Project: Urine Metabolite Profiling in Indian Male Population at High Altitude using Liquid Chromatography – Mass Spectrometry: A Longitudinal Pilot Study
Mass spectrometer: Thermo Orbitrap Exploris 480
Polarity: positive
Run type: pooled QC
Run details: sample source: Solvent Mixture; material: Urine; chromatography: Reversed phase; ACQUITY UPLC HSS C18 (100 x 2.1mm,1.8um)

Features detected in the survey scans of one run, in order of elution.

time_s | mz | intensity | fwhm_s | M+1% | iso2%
67 | 126.0915 | 6.1e6 | 4 | - | -
67 | 360.1408 | 5.7e6 | 5 | - | -
67 | 159.0280 | 4.8e6 | 3 | - | -
67 | 206.0121 | 4.6e6 | 5 | - | -
67 | 231.1592 | 3.7e6 | 12 | 23 | -
67 | 238.0747 | 3.6e6 | 12 | - | -
67 | 263.1106 | 2.4e6 | 5 | - | -
67 | 368.1072 | 2.4e6 | 5 | - | -
67 | 357.0226 | 2.2e6 | 7 | - | -
67 | 233.1498 | 1.7e6 | 5 | - | -
68 | 146.1178 | 1.7e7 | 5 | 9 | -
68 | 255.0956 | 1.1e7 | 7 | 12 | -
68 | 184.0588 | 1.0e7 | 4 | 8 | -
68 | 140.0345 | 9.8e6 | 7 | - | -
68 | 121.0722 | 8.9e6 | 18 | - | -
68 | 154.0865 | 4.9e6 | 4 | - | -
68 | 144.0657 | 4.6e6 | 14 | - | -
68 | 211.1193 | 4.3e6 | 4 | - | -
68 | 302.0987 | 4.1e6 | 6 | - | -
68 | 231.1621 | 3.8e6 | 13 | 22 | -
68 | 112.0395 | 3.2e6 | 5 | - | -
68 | 174.0763 | 2.2e6 | 6 | - | -
68 | 252.0984 | 2.1e6 | 5 | - | -
68 | 124.0759 | 2.1e6 | 9 | - | -
68 | 126.0551 | 2.0e6 | 22 | - | -
68 | 176.1284 | 2.0e6 | 5 | - | -
68 | 324.0810 | 1.9e6 | 10 | - | -
69 | 172.0406 | 6.7e6 | 5 | - | -
69 | 271.0696 | 4.0e6 | 7 | - | -
69 | 110.0602 | 3.9e6 | 7 | - | -
69 | 154.0977 | 2.5e6 | 5 | - | -
69 | 346.1728 | 2.0e6 | 6 | - | -
70 | 182.0815 | 1.5e7 | 6 | 10 | -
70 | 196.0720 | 1.2e7 | 4 | 11 | -
70 | 242.0520 | 9.5e6 | 5 | - | -
70 | 127.0616 | 6.1e6 | 5 | - | -
70 | 432.1887 | 3.0e6 | 5 | - | -
70 | 411.1519 | 2.6e6 | 6 | - | -
70 | 370.1551 | 1.8e6 | 4 | - | -
71 | 255.1344 | 1.1e7 | 5 | 15 | -
